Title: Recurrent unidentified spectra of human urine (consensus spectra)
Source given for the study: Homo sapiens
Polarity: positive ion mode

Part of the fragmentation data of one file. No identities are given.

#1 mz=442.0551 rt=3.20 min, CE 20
- +++ (over 40%): 224.001
- ++ (10 to 40%): 382.022	400.033	114.066
- + (up to 10%): 266.011	115.070	242.011

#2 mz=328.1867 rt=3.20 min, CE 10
- +++ (over 40%): 328.187
- ++ (10 to 40%): 196.144
- + (up to 10%): 197.128	197.148	185.092

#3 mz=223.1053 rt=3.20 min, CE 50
- +++ (over 40%): 152.002	170.012
- ++ (10 to 40%): 56.965	91.964	195.008	90.980	84.960
- + (up to 10%): 61.040	88.022	92.962	132.958	108.991	176.997	213.018	73.954	90.948	116.966	109.989	205.095	149.024	95.049	131.060	102.970	79.054	188.023	84.081	93.070	55.054

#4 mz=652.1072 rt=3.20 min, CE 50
- +++ (over 40%): 210.980	134.060	224.001	301.027	252.991
- ++ (10 to 40%): 319.038	167.974	165.995	326.022	264.991	344.033	192.970
- + (up to 10%): 194.985	253.975	276.991	228.991	265.975	266.011	205.990	292.985	280.986	57.034	248.001	238.975	85.028	242.011

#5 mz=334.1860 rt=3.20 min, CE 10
- +++ (over 40%): 334.186
- + (up to 10%): 334.089

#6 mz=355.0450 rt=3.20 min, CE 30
- +++ (over 40%): 223.003
- ++ (10 to 40%): 195.008	213.018
- + (up to 10%): 241.013	249.018	176.997	267.029	128.986

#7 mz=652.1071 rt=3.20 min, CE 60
- +++ (over 40%): 134.060	210.980	224.001	165.995	167.974
- ++ (10 to 40%): 301.027	192.970	319.038	252.991
- + (up to 10%): 194.985	228.991	205.990	326.022	264.991	253.975	265.975	185.985	195.969	246.980	168.982	121.040

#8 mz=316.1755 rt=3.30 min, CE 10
- +++ (over 40%): 316.175
- + (up to 10%): 299.007	271.012	289.023	170.055	274.947	298.972	292.956	178.228	61.038	267.025	257.102	145.049	253.002	257.023

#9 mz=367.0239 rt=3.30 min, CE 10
- +++ (over 40%): 306.991
- ++ (10 to 40%): 325.002
- + (up to 10%): 367.024	114.066	191.082	325.962

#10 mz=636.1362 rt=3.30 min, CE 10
- +++ (over 40%): 636.136
- + (up to 10%): 309.009	308.010	384.061	265.019	136.062	283.863	148.032	350.085	460.076	384.376	205.116	271.092	360.247	134.859	440.512	278.172	172.941

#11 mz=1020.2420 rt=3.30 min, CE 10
- +++ (over 40%): 693.146
- ++ (10 to 40%): 529.598
- + (up to 10%): 605.253	377.893	684.435	310.881	139.126	775.529	544.704	171.005	926.572	482.912	101.930	357.984	387.854	601.459	207.039	183.150	389.235	54.980

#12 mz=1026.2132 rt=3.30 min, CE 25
- +++ (over 40%): 152.071
- ++ (10 to 40%): 390.031	372.020
- + (up to 10%): 396.988	368.994	328.031	372.069	316.031	308.974	344.026	362.036	776.312

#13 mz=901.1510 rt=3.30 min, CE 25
- +++ (over 40%): 384.061	366.050	398.022	494.098
- ++ (10 to 40%): 306.029	318.066
- + (up to 10%): 152.071	304.049	350.085	574.058	204.087	398.052	404.921	342.830	241.216	593.668	306.883	226.040	594.860	336.077	606.471	501.833	120.883	692.468	70.955

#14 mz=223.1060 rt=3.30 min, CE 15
- +++ (over 40%): 223.106
- + (up to 10%): 205.096

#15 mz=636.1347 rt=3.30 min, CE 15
- +++ (over 40%): 636.134
- ++ (10 to 40%): 309.007	384.060	265.017
- + (up to 10%): 460.083	504.092	425.049	327.049	366.049	136.061	178.226	405.061	485.070	369.060	381.060	308.009	443.062	227.176	309.038	183.064	536.294	345.061	80.942	231.206	493.683	181.859	130.118	558.482

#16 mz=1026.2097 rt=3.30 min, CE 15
- +++ (over 40%): 152.071	548.051
- ++ (10 to 40%): 390.030	396.988	523.083	372.020
- + (up to 10%): 350.085	754.914	523.128	562.845	608.601	777.721	489.584	229.906	441.890	806.337	316.692	105.960	251.728	978.165	309.024	530.039	194.771	340.005	231.948	224.856	184.186	271.735

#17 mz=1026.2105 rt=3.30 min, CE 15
- +++ (over 40%): 152.071	548.052
- ++ (10 to 40%): 390.029	396.989	523.083	178.225
- + (up to 10%): 350.085	372.019	523.126	699.117	372.068	328.030	195.838	405.666	690.598	348.691	802.774	412.688	77.996	454.799	311.322	313.177	456.248	840.416	592.250	96.020	289.164	921.751

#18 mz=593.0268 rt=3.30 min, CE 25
- +++ (over 40%): 385.021	226.999
- ++ (10 to 40%): 403.032	337.036	269.012
- + (up to 10%): 152.071	178.225	384.023	245.009	249.086	282.988	514.883	444.842	136.067	266.045	288.745	367.010	498.007	399.222	54.957	344.832	461.234	268.012	309.004	263.052	131.876	365.111	373.979

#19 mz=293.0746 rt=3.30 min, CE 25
- +++ (over 40%): 161.032	293.075
- + (up to 10%): 114.066

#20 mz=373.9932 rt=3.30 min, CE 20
- +++ (over 40%): 257.981
- ++ (10 to 40%): 148.111	258.989
- + (up to 10%): 269.981	373.993	294.990	287.992	209.128	233.981	165.137	270.989	216.979	286.984	234.989	192.101	314.979	298.985

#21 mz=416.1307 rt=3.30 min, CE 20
- +++ (over 40%): 338.088
- ++ (10 to 40%): 162.055	336.001
- + (up to 10%): 61.040	306.009	219.007	336.037	220.010	293.043	375.008	240.124	254.060	178.226	337.034	308.041	338.064	114.066	295.052	129.102	240.150	337.000	147.113	195.802	78.091	291.078	240.087	129.989

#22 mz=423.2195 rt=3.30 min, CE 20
- +++ (over 40%): 223.106
- + (up to 10%): 343.071	247.130	339.155	205.064	359.906	250.197	207.016	64.033	358.398	70.877

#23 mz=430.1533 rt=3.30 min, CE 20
- +++ (over 40%): 298.115
- ++ (10 to 40%): 254.139
- + (up to 10%): 152.057	136.062	301.133	254.102	268.104

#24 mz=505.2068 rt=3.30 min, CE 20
- +++ (over 40%): 505.205
- ++ (10 to 40%): 445.060
- + (up to 10%): 390.134	178.225	371.146	165.929	442.176	329.082	165.128	497.733	87.937	153.176	56.919	287.729	417.119	177.982	215.976	81.034

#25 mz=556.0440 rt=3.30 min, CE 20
- +++ (over 40%): 384.061	366.051
- ++ (10 to 40%): 306.029	446.008	380.013
- + (up to 10%): 298.039	464.020	278.034	190.020	316.052	208.029	324.041	399.020	556.047	267.915	226.038	300.057	330.029	428.088	229.817

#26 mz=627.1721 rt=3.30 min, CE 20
- +++ (over 40%): 384.061	366.050	306.029
- ++ (10 to 40%): 627.171	247.129	208.029	278.034	318.086	304.050	324.039	250.038
- + (up to 10%): 85.029	330.028	300.076	384.088	104.945	553.349	200.896	278.854	160.904	521.147	129.898	117.098	393.924	546.896	376.758	62.051	62.887

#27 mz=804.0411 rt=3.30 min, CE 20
- +++ (over 40%): 476.945	350.086
- ++ (10 to 40%): 396.988	174.053
- + (up to 10%): 494.956	444.973	339.280	454.939	101.023	189.771	596.038	69.082	466.833	70.096	488.349	531.578	780.808	320.091	137.022

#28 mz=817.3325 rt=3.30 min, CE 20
- +++ (over 40%): 629.252	189.087
- ++ (10 to 40%): 300.119	611.242	387.152	429.172	501.194	612.225	330.140	243.108	414.162	412.146
- + (up to 10%): 601.256	594.216	541.188	483.183	558.216	188.103	431.189	523.179	252.975	178.225	817.330	525.190	201.087	617.248	413.165	754.996

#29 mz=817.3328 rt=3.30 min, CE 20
- +++ (over 40%): 629.253	189.087
- ++ (10 to 40%): 300.120	612.228	429.173	387.152	611.245	501.194	330.141	178.225	414.161	431.190	594.219	243.109
- + (up to 10%): 252.976	412.148	541.192	483.184	201.087	309.802	601.255	419.022	369.255	817.335	78.892	436.282	523.180	733.449

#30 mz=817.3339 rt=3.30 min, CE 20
- +++ (over 40%): 629.254	189.087	300.120
- ++ (10 to 40%): 611.242	387.151	612.227	501.194	429.174	243.109	330.142	414.163	431.190	594.219	483.183	541.192	412.147	601.259
- + (up to 10%): 260.125	558.214	201.087	523.180	372.153	584.230	294.264	540.564	484.172	817.332	812.440

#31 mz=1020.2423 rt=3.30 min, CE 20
- +++ (over 40%): 366.050	517.114	384.061
- ++ (10 to 40%): 306.029	693.146
- + (up to 10%): 278.034	152.071	208.029	1008.677	583.882	675.761	144.066	534.453	699.099	366.814	728.433	476.968	628.396	89.044	749.302	519.533	840.602	204.087	352.436	604.090

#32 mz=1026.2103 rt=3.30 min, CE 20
- +++ (over 40%): 152.071
- ++ (10 to 40%): 390.030	548.052	396.988
- + (up to 10%): 368.993	523.083	372.021	372.068	350.086	328.031	478.832	309.669	317.732	334.147	676.683	342.210	615.592	922.542

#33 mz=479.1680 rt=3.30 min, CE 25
- +++ (over 40%): 152.071
- ++ (10 to 40%): 347.033	224.001	304.027	208.029	278.034
- + (up to 10%): 348.031	382.025	437.137	346.998	134.060	322.038	306.030	419.125	328.103	329.022	255.990	304.051	229.743	240.030	366.049	309.713	181.061	265.006	355.684	181.198	432.942	413.045

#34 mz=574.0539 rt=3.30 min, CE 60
- +++ (over 40%): 208.028	226.039
- ++ (10 to 40%): 203.023	185.012	144.981	278.034	162.992	157.017	175.028	250.039
- + (up to 10%): 128.986	236.023	146.997	116.986	56.965	98.976	126.970	262.039	72.081	110.976	134.060	167.002	221.033	84.045	139.007	84.960	190.018

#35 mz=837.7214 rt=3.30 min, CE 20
- +++ (over 40%): 152.071
- ++ (10 to 40%): 328.103
- + (up to 10%): 153.074	517.114	365.969	204.087	704.235	531.916	475.147	292.859	756.646	473.837	384.061	626.406	818.406	255.870	302.778	644.619	71.056

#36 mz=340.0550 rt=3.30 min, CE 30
- +++ (over 40%): 145.048	219.017
- ++ (10 to 40%): 99.043	127.038	201.006	189.068	261.028
- + (up to 10%): 237.028	271.012	289.023	243.017	323.106	164.070	182.033	317.018	146.052	182.995	299.007	173.027	164.022	315.039	229.001	115.038	256.996	207.112	297.028	71.048	273.028

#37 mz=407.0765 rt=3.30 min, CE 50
- +++ (over 40%): 208.028
- ++ (10 to 40%): 226.039	144.981	162.992
- + (up to 10%): 134.060	128.986	126.971	98.976	250.039	116.986	110.976	278.034	236.024	146.997	56.965	190.018	152.070	84.081

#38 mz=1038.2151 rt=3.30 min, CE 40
- +++ (over 40%): 226.001
- ++ (10 to 40%): 268.012	227.009	280.012	296.007	208.999
- + (up to 10%): 224.001	134.060	152.071	237.005	308.008	240.016	178.227	207.992	235.997	471.844	306.025	871.318	768.237	371.740	319.807	779.631	253.997	225.005	244.010	566.290	475.980	109.928

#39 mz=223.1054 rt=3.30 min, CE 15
- +++ (over 40%): 223.105
- + (up to 10%): 205.095

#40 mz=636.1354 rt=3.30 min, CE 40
- +++ (over 40%): 136.062	208.029	278.034	195.008
- ++ (10 to 40%): 213.019	226.039	265.013	397.056	250.039	309.040	237.019	289.023	249.018	306.030	176.996	262.039	296.044
- + (up to 10%): 223.003	197.976	277.014	369.062	304.050	179.965	327.051	236.023	324.040	286.039	113.035

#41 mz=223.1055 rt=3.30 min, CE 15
- +++ (over 40%): 223.105
- + (up to 10%): 205.095

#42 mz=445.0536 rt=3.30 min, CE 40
- +++ (over 40%): 226.999
- ++ (10 to 40%): 269.010
- + (up to 10%): 209.996	134.060	281.010	245.010	226.001	117.085	91.058	211.005	297.004	228.006

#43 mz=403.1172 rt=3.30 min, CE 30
- +++ (over 40%): 182.027	210.058
- ++ (10 to 40%): 140.016	227.085
- + (up to 10%): 227.126	288.203	85.029	386.090	201.124	175.119

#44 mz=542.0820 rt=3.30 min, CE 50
- +++ (over 40%): 208.028	226.039
- ++ (10 to 40%): 278.034	250.038	134.060	144.981	162.991	152.071
- + (up to 10%): 128.986	262.039	224.001	296.045	286.038	236.023	146.996	98.975	304.050	84.081	116.986	186.991	222.005	251.998	155.931	323.265	303.228	496.488	494.246	443.355

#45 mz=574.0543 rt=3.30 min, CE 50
- +++ (over 40%): 208.028	278.034	226.039
- ++ (10 to 40%): 203.023	250.039	185.012	262.039
- + (up to 10%): 72.081	306.029	236.023	144.981	290.070	296.044	175.028	162.992	318.065	157.017	128.986	118.086	146.997	304.049	184.097	286.039	268.050	221.033	84.045	170.997	167.001

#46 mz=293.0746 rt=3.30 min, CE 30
- +++ (over 40%): 161.032
- ++ (10 to 40%): 293.075

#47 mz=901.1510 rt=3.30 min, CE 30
- +++ (over 40%): 384.061	366.051	306.029
- ++ (10 to 40%): 398.023	318.066	278.035	494.098	208.028	152.071
- + (up to 10%): 226.039	250.039	304.050	330.030	282.979	324.040	336.076	299.045	281.034	286.039	126.055	174.053	262.040	402.072	204.087	290.034	348.039	744.285	167.032

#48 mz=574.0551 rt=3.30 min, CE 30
- +++ (over 40%): 306.029	384.061	318.066	366.051	278.034	208.029
- ++ (10 to 40%): 304.050	226.039	324.040	250.039	398.023	330.029	282.980	286.039	336.076	262.039
- + (up to 10%): 264.970	281.034	296.045	348.040	290.035	203.023	236.023	185.013	299.045	292.050	264.018	302.035

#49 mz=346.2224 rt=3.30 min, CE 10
- +++ (over 40%): 346.222

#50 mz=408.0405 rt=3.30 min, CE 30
- +++ (over 40%): 134.060	152.071	250.019	274.019
- ++ (10 to 40%): 328.030	208.028	194.977	209.031	279.037	316.030	298.019	288.034	278.033	176.966	251.042	300.034	227.042	256.009	250.038	226.039
- + (up to 10%): 344.024	232.008	390.030	307.031	305.053	310.019	286.019	270.025

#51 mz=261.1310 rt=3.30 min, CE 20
- +++ (over 40%): 261.131
- + (up to 10%): 172.043
